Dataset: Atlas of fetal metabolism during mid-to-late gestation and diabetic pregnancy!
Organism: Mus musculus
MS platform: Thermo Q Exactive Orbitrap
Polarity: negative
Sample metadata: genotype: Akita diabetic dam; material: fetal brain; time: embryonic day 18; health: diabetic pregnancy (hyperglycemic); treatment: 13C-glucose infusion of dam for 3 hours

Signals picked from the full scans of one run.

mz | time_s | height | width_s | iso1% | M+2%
182.9292 | 173 | 3.1e4 | 54 | - | -
204.9112 | 173 | 2.6e4 | 90 | - | -
138.9394 | 173 | 2.1e4 | 138 | - | -
175.0592 | 173 | 1.9e4 | 58 | - | -
266.0085 | 173 | 1.7e4 | 99 | - | -
168.9973 | 173 | 1.6e4 | 32 | - | -
258.1440 | 173 | 1.5e4 | 51 | - | -
173.9555 | 173 | 1.4e4 | 64 | - | -
277.1172 | 173 | 1.4e4 | 38 | - | -
210.0422 | 173 | 1.3e4 | 19 | - | -
192.0314 | 176 | 4.7e4 | 38 | - | -
116.9575 | 176 | 4.5e4 | 300 | - | -
314.1333 | 176 | 1.7e4 | 51 | - | -
154.9451 | 176 | 1.7e4 | 96 | - | -
316.0424 | 176 | 1.5e4 | 58 | - | -
119.0693 | 176 | 1.4e4 | 19 | - | -
156.0104 | 176 | 1.1e4 | 29 | - | -
133.9896 | 179 | 2.2e5 | 26 | - | -
217.0017 | 179 | 1.3e5 | 38 | - | -
290.0608 | 179 | 6.6e4 | 32 | - | -
218.9987 | 179 | 4.3e4 | 38 | - | -
158.0438 | 179 | 3.7e4 | 41 | - | -
152.0442 | 179 | 3.2e4 | 32 | - | -
164.9842 | 179 | 3.0e4 | 19 | - | -
126.0540 | 179 | 2.3e4 | 108 | - | -
158.1164 | 179 | 1.5e4 | 55 | - | -
106.0390 | 179 | 1.5e4 | 61 | - | -
154.0488 | 179 | 1.1e4 | 48 | - | -
227.0652 | 182 | 2.1e5 | 29 | 10 | -
197.9612 | 182 | 5.1e4 | 19 | - | -
263.0420 | 182 | 5.1e4 | 22 | - | -
252.0856 | 182 | 4.7e4 | 48 | - | -
397.1697 | 182 | 4.2e4 | 19 | - | -
284.0867 | 182 | 3.2e4 | 35 | - | -
460.1899 | 182 | 2.6e4 | 19 | - | -
226.0463 | 182 | 1.9e4 | 29 | - | -
86.0229 | 182 | 1.9e4 | 108 | - | -
465.1949 | 182 | 1.8e4 | 19 | - | -
265.0392 | 182 | 1.7e4 | 22 | - | -
138.0539 | 182 | 1.6e4 | 48 | - | -
195.0416 | 182 | 1.2e4 | 26 | - | -
96.9907 | 182 | 1.1e4 | 45 | - | -
134.9709 | 182 | 1.1e4 | 64 | - | -
325.1049 | 182 | 1.0e4 | 29 | - | -
225.0748 | 182 | 9.9e3 | 35 | - | -
446.1744 | 186 | 1.5e5 | 29 | 22 | -
182.9359 | 186 | 9.5e4 | 45 | - | -
115.0016 | 186 | 9.1e4 | 111 | - | -
194.9038 | 186 | 4.7e4 | 22 | - | -
309.1102 | 186 | 4.4e4 | 48 | - | -
215.1016 | 186 | 4.3e4 | 51 | - | -
222.0751 | 186 | 3.6e4 | 48 | - | -
249.0474 | 186 | 2.7e4 | 26 | - | -
136.9892 | 186 | 2.1e4 | 106 | - | -
704.3879 | 186 | 1.8e4 | 13 | - | -
143.0104 | 186 | 1.3e4 | 93 | - | -
103.0267 | 186 | 1.2e4 | 25 | - | -
163.0694 | 189 | 1.0e5 | 42 | 14 | 10
182.9706 | 189 | 6.4e4 | 70 | - | -
149.0447 | 189 | 5.5e4 | 42 | - | -
255.0868 | 189 | 5.1e4 | 42 | - | -
254.0781 | 189 | 4.6e4 | 32 | - | -
111.0066 | 189 | 3.4e4 | 38 | - | -
259.0123 | 189 | 3.0e4 | 42 | - | -
281.0871 | 189 | 2.7e4 | 32 | - | -
167.0440 | 189 | 2.6e4 | 41 | - | -
255.0956 | 189 | 1.5e4 | 42 | - | -
242.1740 | 189 | 1.3e4 | 16 | - | -
251.1633 | 189 | 1.2e4 | 48 | - | -
112.9972 | 189 | 1.1e4 | 57 | - | -
174.9526 | 189 | 1.0e4 | 42 | - | -
218.1350 | 192 | 5.3e4 | 45 | - | -
310.1134 | 192 | 3.7e4 | 38 | - | -
261.0416 | 192 | 1.6e4 | 45 | - | -
436.1110 | 192 | 1.4e4 | 19 | - | -
186.0385 | 192 | 1.2e4 | 25 | - | -
218.0904 | 195 | 5.2e4 | 51 | - | -
218.0925 | 195 | 4.1e4 | 51 | - | -
220.9340 | 195 | 2.9e4 | 131 | - | -
182.0439 | 195 | 2.7e4 | 32 | - | -
166.0794 | 195 | 2.2e4 | 25 | - | -
136.0053 | 195 | 2.2e4 | 35 | - | -
256.0753 | 195 | 1.5e4 | 19 | - | -
407.1437 | 195 | 1.4e4 | 19 | - | -
237.0530 | 195 | 1.3e4 | 22 | - | -
94.9911 | 195 | 1.1e4 | 61 | - | -
239.0903 | 195 | 1.1e4 | 39 | - | -
281.0968 | 199 | 1.5e5 | 38 | - | -
163.0161 | 199 | 9.7e4 | 29 | - | -
215.0653 | 199 | 6.7e4 | 45 | 24 | 24
262.0652 | 199 | 5.7e4 | 39 | - | -
258.9189 | 199 | 3.9e4 | 162 | - | -
164.9530 | 199 | 2.2e4 | 292 | - | -
321.0783 | 199 | 2.1e4 | 42 | - | -
179.0329 | 199 | 2.0e4 | 38 | - | -
219.0991 | 199 | 1.9e4 | 48 | - | -
182.9263 | 199 | 1.7e4 | 57 | - | -
236.0027 | 199 | 1.5e4 | 57 | - | -
195.0311 | 199 | 1.4e4 | 26 | - | -
103.0129 | 199 | 1.2e4 | 19 | - | -
399.0547 | 199 | 1.1e4 | 26 | - | -
212.0001 | 202 | 1.1e5 | 22 | - | -
392.0656 | 202 | 1.1e5 | 32 | 15 | -
429.1876 | 202 | 9.0e4 | 48 | 19 | -
132.0104 | 202 | 7.8e4 | 38 | - | -
184.9657 | 202 | 6.1e4 | 102 | - | -
218.1381 | 202 | 5.2e4 | 26 | - | -
218.1124 | 202 | 5.2e4 | 48 | - | -
400.0511 | 202 | 4.3e4 | 48 | - | -
451.1696 | 202 | 4.0e4 | 42 | - | -
218.1102 | 202 | 3.4e4 | 48 | - | -
298.9112 | 202 | 3.1e4 | 102 | - | -
456.2316 | 202 | 2.9e4 | 35 | - | -
459.1922 | 202 | 2.6e4 | 29 | - | -
207.0854 | 202 | 2.4e4 | 29 | - | -
206.9477 | 202 | 1.8e4 | 71 | - | -
445.1966 | 202 | 1.6e4 | 22 | - | -
114.0177 | 202 | 1.5e4 | 93 | - | -
208.0266 | 202 | 1.4e4 | 29 | - | -
485.1960 | 202 | 1.4e4 | 19 | - | -
320.8930 | 202 | 1.4e4 | 51 | - | -
89.0135 | 202 | 1.3e4 | 19 | - | -
111.0308 | 202 | 1.3e4 | 16 | - | -
122.0703 | 202 | 1.1e4 | 38 | - | -
107.0482 | 202 | 1.1e4 | 67 | - | -
188.0543 | 205 | 7.3e4 | 83 | - | -
322.0744 | 205 | 6.2e4 | 48 | - | -
198.9521 | 205 | 6.0e4 | 172 | - | -
218.0671 | 205 | 5.7e4 | 51 | - | -
257.0758 | 205 | 4.3e4 | 32 | - | -
276.9295 | 205 | 3.4e4 | 153 | - | -
146.0800 | 205 | 3.4e4 | 51 | - | -
183.0278 | 205 | 3.1e4 | 90 | - | -
256.0572 | 205 | 2.3e4 | 48 | - | -
166.0595 | 205 | 2.2e4 | 83 | - | -
218.1154 | 205 | 1.9e4 | 22 | - | -
197.9558 | 205 | 1.8e4 | 77 | - | -
225.0857 | 205 | 1.7e4 | 76 | - | -
346.0464 | 205 | 1.6e4 | 22 | - | -
344.1436 | 205 | 1.5e4 | 45 | - | -
232.9227 | 205 | 1.2e4 | 29 | - | -
218.1443 | 205 | 1.1e4 | 29 | - | -
132.9273 | 205 | 1.1e4 | 22 | - | -
73.0277 | 208 | 9.8e4 | 83 | - | -
182.9333 | 208 | 7.6e4 | 16 | - | -
180.0393 | 208 | 4.8e4 | 41 | - | -
256.0918 | 208 | 4.8e4 | 38 | - | -
266.0874 | 208 | 3.4e4 | 38 | - | -
243.0788 | 208 | 2.8e4 | 38 | - | -
166.0455 | 208 | 2.5e4 | 70 | - | -
218.0758 | 208 | 1.9e4 | 32 | - | -
100.0385 | 208 | 1.4e4 | 80 | - | -
201.0858 | 208 | 1.1e4 | 19 | - | -
223.1066 | 208 | 1.0e4 | 29 | - | -
180.0315 | 211 | 1.0e5 | 44 | - | -
218.0643 | 211 | 4.7e4 | 29 | - | -
182.9733 | 211 | 2.8e4 | 29 | - | -
184.9507 | 211 | 2.4e4 | 58 | - | -
409.1798 | 211 | 2.1e4 | 29 | - | -
221.0280 | 211 | 1.6e4 | 22 | - | -
218.0799 | 211 | 1.2e4 | 19 | - | -
88.0385 | 214 | 6.6e4 | 61 | - | -
243.1329 | 214 | 5.4e4 | 73 | - | -
394.0893 | 214 | 5.2e4 | 22 | - | -
166.0301 | 214 | 4.1e4 | 29 | - | -
93.0158 | 214 | 3.6e4 | 325 | - | -
133.0588 | 214 | 2.4e4 | 32 | - | -
171.0754 | 214 | 1.8e4 | 89 | - | -
120.9944 | 214 | 1.8e4 | 44 | - | -
189.1294 | 214 | 1.1e4 | 22 | - | -
408.1120 | 218 | 5.3e4 | 29 | - | -
210.9839 | 218 | 4.2e4 | 67 | - | -
144.0644 | 218 | 3.8e4 | 67 | - | -
182.9779 | 218 | 3.8e4 | 22 | - | -
110.9737 | 218 | 3.6e4 | 22 | - | -
174.0538 | 218 | 2.8e4 | 29 | - | -
407.1072 | 218 | 2.8e4 | 22 | - | -
370.9520 | 218 | 1.9e4 | 22 | - | -
430.0930 | 218 | 1.8e4 | 13 | - | -
383.1101 | 218 | 1.7e4 | 16 | - | -
178.0701 | 218 | 1.2e4 | 25 | - | -
180.0645 | 218 | 1.2e4 | 57 | - | -
187.9977 | 221 | 1.5e5 | 29 | - | -
193.0800 | 221 | 1.5e5 | 44 | - | -
379.0125 | 221 | 1.1e5 | 29 | 16 | -
377.1028 | 221 | 1.0e5 | 35 | 15 | 12
79.9551 | 221 | 1.0e5 | 32 | - | -
165.9920 | 221 | 7.0e4 | 19 | - | -
166.0242 | 221 | 5.6e4 | 10 | - | -
181.0250 | 221 | 4.2e4 | 35 | - | -
227.9901 | 221 | 3.6e4 | 32 | - | -
355.0584 | 221 | 2.9e4 | 29 | - | -
185.0115 | 221 | 2.8e4 | 44 | - | -
182.9429 | 221 | 2.8e4 | 57 | - | -
306.0244 | 221 | 2.6e4 | 19 | - | -
122.0227 | 221 | 2.0e4 | 96 | - | -
249.9982 | 221 | 1.8e4 | 19 | - | -
378.0080 | 221 | 1.7e4 | 25 | - | -
489.0984 | 221 | 1.6e4 | 13 | - | -
127.0128 | 221 | 1.5e4 | 83 | - | -
333.0407 | 221 | 1.4e4 | 16 | - | -
357.0946 | 221 | 1.3e4 | 16 | - | -
148.0054 | 221 | 1.2e4 | 16 | - | -
409.1254 | 221 | 1.1e4 | 13 | - | -
190.0158 | 224 | 1.4e5 | 32 | - | -
355.0226 | 224 | 5.1e4 | 19 | - | -
100.0021 | 224 | 3.1e4 | 25 | - | -
170.0184 | 224 | 3.1e4 | 29 | - | -
298.1036 | 224 | 3.0e4 | 44 | - | -
417.9573 | 224 | 2.4e4 | 25 | - | -
301.0700 | 224 | 2.0e4 | 22 | - | -
182.9753 | 224 | 2.0e4 | 32 | - | -
443.9535 | 224 | 1.9e4 | 16 | - | -
203.1017 | 224 | 1.8e4 | 38 | - | -
339.9803 | 227 | 1.1e5 | 32 | 14 | -
216.0856 | 227 | 1.0e5 | 44 | - | -
105.0448 | 227 | 5.7e4 | 32 | - | -
166.0101 | 227 | 5.5e4 | 35 | - | -
166.0460 | 227 | 3.2e4 | 35 | - | -
112.0383 | 227 | 3.0e4 | 122 | - | -
72.9913 | 227 | 2.9e4 | 48 | - | -
202.0701 | 227 | 2.7e4 | 48 | - | -
184.9505 | 227 | 2.6e4 | 16 | - | -
340.0315 | 227 | 2.6e4 | 28 | - | -
326.1221 | 227 | 1.8e4 | 32 | - | -
254.6958 | 227 | 1.2e4 | 16 | - | -
166.0404 | 230 | 6.1e4 | 41 | - | -
166.0232 | 230 | 4.7e4 | 22 | - | -
147.0641 | 230 | 4.2e4 | 41 | - | -
165.9950 | 230 | 3.8e4 | 44 | - | -
199.0367 | 230 | 3.2e4 | 28 | - | -
327.0823 | 230 | 2.9e4 | 45 | - | -
400.1578 | 230 | 2.5e4 | 16 | - | -
379.1693 | 230 | 2.4e4 | 19 | - | -
181.0748 | 230 | 2.0e4 | 19 | - | -
410.0390 | 230 | 1.3e4 | 86 | - | -
111.0066 | 233 | 5.2e4 | 61 | - | -
164.0916 | 233 | 4.6e4 | 13 | - | -
203.0304 | 233 | 4.3e4 | 25 | - | -
142.0488 | 233 | 4.0e4 | 159 | - | -
411.1057 | 233 | 3.8e4 | 45 | - | -
74.0228 | 233 | 2.9e4 | 25 | - | -
372.9677 | 233 | 1.7e4 | 22 | - | -
139.0492 | 233 | 1.6e4 | 22 | - | -
106.9788 | 233 | 1.4e4 | 22 | - | -
169.0260 | 233 | 1.3e4 | 25 | - | -
178.0158 | 237 | 1.2e5 | 38 | - | -
338.0343 | 237 | 5.6e4 | 22 | - | -
250.0733 | 237 | 4.8e4 | 48 | - | -
183.0406 | 237 | 4.1e4 | 41 | - | -
351.1298 | 237 | 3.9e4 | 16 | - | -
169.0598 | 237 | 3.2e4 | 51 | - | -
392.1354 | 237 | 3.1e4 | 31 | - | -
248.0518 | 237 | 2.7e4 | 22 | - | -
165.0669 | 237 | 2.2e4 | 16 | - | -
147.0430 | 240 | 1.2e5 | 26 | - | -
90.0343 | 240 | 6.9e4 | 19 | - | -
327.0210 | 240 | 5.1e4 | 19 | - | -
400.0887 | 240 | 4.6e4 | 64 | - | -
163.0378 | 240 | 4.0e4 | 35 | - | -
150.0209 | 240 | 4.0e4 | 38 | - | -
166.0286 | 240 | 3.8e4 | 197 | - | -
279.0659 | 240 | 3.4e4 | 19 | - | -
258.0770 | 240 | 2.9e4 | 22 | - | -
251.0766 | 240 | 2.9e4 | 35 | - | -
244.1170 | 240 | 2.2e4 | 206 | - | -
375.1569 | 240 | 2.0e4 | 35 | - | -
87.0069 | 243 | 1.5e5 | 41 | - | -
92.0561 | 243 | 1.5e5 | 16 | - | -
425.1169 | 243 | 1.5e5 | 26 | - | -
341.0769 | 243 | 5.5e4 | 26 | - | -
93.0367 | 243 | 4.6e4 | 26 | - | -
164.0932 | 243 | 4.1e4 | 19 | - | -
440.0945 | 243 | 3.7e4 | 22 | - | -
192.9959 | 243 | 3.1e4 | 32 | - | -
353.1126 | 243 | 3.1e4 | 13 | - | -
118.0287 | 243 | 1.8e4 | 19 | - | -
157.0596 | 243 | 1.8e4 | 160 | - | -
90.0170 | 246 | 2.0e5 | 16 | - | -
90.0352 | 246 | 1.7e5 | 29 | - | -
89.0001 | 246 | 1.5e5 | 26 | - | -
433.0700 | 246 | 1.4e5 | 35 | 15 | -
188.0498 | 246 | 1.3e5 | 26 | - | -
296.0976 | 246 | 1.2e5 | 35 | - | -
265.0421 | 246 | 1.2e5 | 29 | - | -
350.1065 | 246 | 1.1e5 | 38 | 22 | -
221.0101 | 246 | 9.8e4 | 26 | - | -
454.1463 | 246 | 8.5e4 | 32 | - | -
224.0204 | 246 | 8.1e4 | 29 | - | -
93.0335 | 246 | 7.4e4 | 26 | - | -
192.0644 | 246 | 6.2e4 | 35 | - | -
412.1007 | 246 | 6.2e4 | 26 | - | -
333.0914 | 246 | 5.0e4 | 19 | - | -
434.1378 | 246 | 4.8e4 | 19 | - | -
99.0067 | 246 | 4.8e4 | 64 | - | -
476.1279 | 246 | 3.4e4 | 29 | - | -
133.0292 | 246 | 3.1e4 | 22 | - | -
301.1381 | 246 | 3.0e4 | 89 | - | -
210.0784 | 246 | 3.0e4 | 245 | - | -
236.1716 | 246 | 2.8e4 | 127 | - | -
148.0593 | 246 | 2.7e4 | 32 | - | -
88.0104 | 246 | 2.6e4 | 48 | - | -
269.1010 | 246 | 2.5e4 | 44 | - | -
273.9834 | 246 | 2.0e4 | 26 | - | -
89.0108 | 249 | 2.1e5 | 13 | - | -
404.1279 | 249 | 1.5e5 | 26 | 23 | -
116.9265 | 249 | 8.2e4 | 16 | - | -
462.1695 | 249 | 7.1e4 | 29 | - | -
243.9660 | 249 | 5.4e4 | 26 | - | -
115.0186 | 249 | 4.2e4 | 26 | - | -
305.0344 | 249 | 3.9e4 | 26 | - | -
267.0576 | 249 | 3.8e4 | 26 | - | -
194.9037 | 249 | 3.6e4 | 42 | - | -
201.0554 | 249 | 3.6e4 | 22 | - | -
253.0843 | 249 | 3.4e4 | 276 | - | -
166.0451 | 249 | 3.0e4 | 86 | - | -
344.0869 | 249 | 2.3e4 | 22 | - | -
361.1478 | 249 | 2.0e4 | 48 | - | -
217.0332 | 252 | 1.7e5 | 32 | - | -
92.0375 | 252 | 1.6e5 | 22 | - | -
288.9838 | 252 | 1.2e5 | 35 | 14 | -
435.0861 | 252 | 1.2e5 | 39 | 18 | -
174.0385 | 252 | 7.7e4 | 35 | - | -
90.0200 | 252 | 6.3e4 | 16 | - | -
233.0815 | 252 | 5.1e4 | 23 | - | -
410.1539 | 252 | 4.3e4 | 22 | - | -
281.0337 | 252 | 4.2e4 | 35 | - | -
291.9938 | 252 | 4.2e4 | 35 | - | -
149.0538 | 252 | 3.9e4 | 32 | - | -
239.0378 | 252 | 3.9e4 | 26 | - | -
219.0399 | 252 | 3.8e4 | 29 | - | -
220.1447 | 252 | 3.6e4 | 102 | - | -
248.0774 | 252 | 3.5e4 | 35 | - | -
182.9781 | 252 | 3.4e4 | 48 | - | -
327.0419 | 252 | 3.1e4 | 29 | - | -
235.0802 | 252 | 2.1e4 | 35 | - | -
182.9472 | 252 | 2.0e4 | 13 | - | -
279.0368 | 256 | 1.1e5 | 35 | - | -
413.1647 | 256 | 1.0e5 | 26 | 22 | -
328.0427 | 256 | 7.3e4 | 38 | - | -
182.9696 | 256 | 6.7e4 | 60 | - | -
270.9735 | 256 | 5.3e4 | 32 | - | -
390.1124 | 256 | 4.4e4 | 20 | - | -
278.0683 | 256 | 4.0e4 | 35 | - | -
110.0340 | 256 | 3.4e4 | 48 | - | -
487.1275 | 256 | 3.3e4 | 26 | - | -
111.0307 | 256 | 3.1e4 | 26 | - | -
92.1031 | 256 | 2.2e4 | 19 | - | -
230.1125 | 256 | 2.1e4 | 26 | - | -
240.1415 | 256 | 1.9e4 | 225 | - | -
94.0482 | 259 | 1.5e5 | 26 | - | -
71.0120 | 259 | 1.3e5 | 70 | - | -
223.0372 | 259 | 1.1e5 | 32 | - | -
481.1897 | 259 | 5.5e4 | 35 | - | -
93.0448 | 259 | 5.5e4 | 29 | - | -
339.0475 | 259 | 5.3e4 | 13 | - | -
145.0121 | 259 | 5.1e4 | 35 | - | -
379.0978 | 259 | 5.0e4 | 20 | - | -
174.0750 | 259 | 4.5e4 | 35 | - | -
231.0965 | 259 | 3.6e4 | 35 | - | -
324.0723 | 259 | 3.3e4 | 26 | - | -
197.0035 | 259 | 3.3e4 | 16 | - | -
287.9876 | 259 | 2.9e4 | 26 | - | -
184.9862 | 259 | 2.8e4 | 67 | - | -
249.1475 | 259 | 2.6e4 | 298 | - | -
425.0100 | 259 | 2.0e4 | 29 | - | -
265.1173 | 259 | 2.0e4 | 26 | - | -
154.9451 | 259 | 1.9e4 | 38 | - | -
189.0745 | 259 | 1.7e4 | 26 | - | -
155.1056 | 259 | 1.6e4 | 72 | - | -
181.0154 | 262 | 1.2e5 | 23 | - | -
374.1538 | 262 | 1.1e5 | 16 | - | -
157.0110 | 262 | 1.1e5 | 29 | - | -
115.0016 | 262 | 9.6e4 | 118 | - | -
398.0848 | 262 | 7.8e4 | 19 | - | -
346.1163 | 262 | 7.1e4 | 26 | - | -
110.0227 | 262 | 3.0e4 | 115 | - | -
217.0502 | 262 | 1.9e4 | 26 | - | -
89.0337 | 266 | 1.2e5 | 13 | - | -
169.0154 | 266 | 1.2e5 | 29 | - | -
298.0214 | 266 | 8.0e4 | 22 | - | -
130.1002 | 266 | 8.0e4 | 32 | - | -
130.0799 | 266 | 7.5e4 | 22 | - | -
130.0904 | 266 | 6.8e4 | 38 | - | -
130.0894 | 266 | 5.7e4 | 35 | - | -
451.1431 | 266 | 4.9e4 | 16 | - | -
92.0448 | 266 | 4.4e4 | 13 | - | -
325.9649 | 266 | 4.1e4 | 25 | - | -
242.1013 | 266 | 3.1e4 | 164 | - | -
152.9997 | 266 | 2.7e4 | 29 | - | -
142.0851 | 266 | 2.6e4 | 51 | - | -
418.1621 | 266 | 2.3e4 | 19 | - | -
346.0537 | 266 | 2.0e4 | 16 | - | -
372.1020 | 269 | 1.5e5 | 19 | 31 | 20
226.0812 | 269 | 8.7e4 | 35 | - | -
89.0006 | 269 | 7.2e4 | 29 | - | -
173.9820 | 269 | 4.6e4 | 32 | - | -
151.9953 | 269 | 4.3e4 | 16 | - | -
152.0205 | 269 | 4.3e4 | 25 | - | -
342.0109 | 269 | 4.2e4 | 25 | - | -
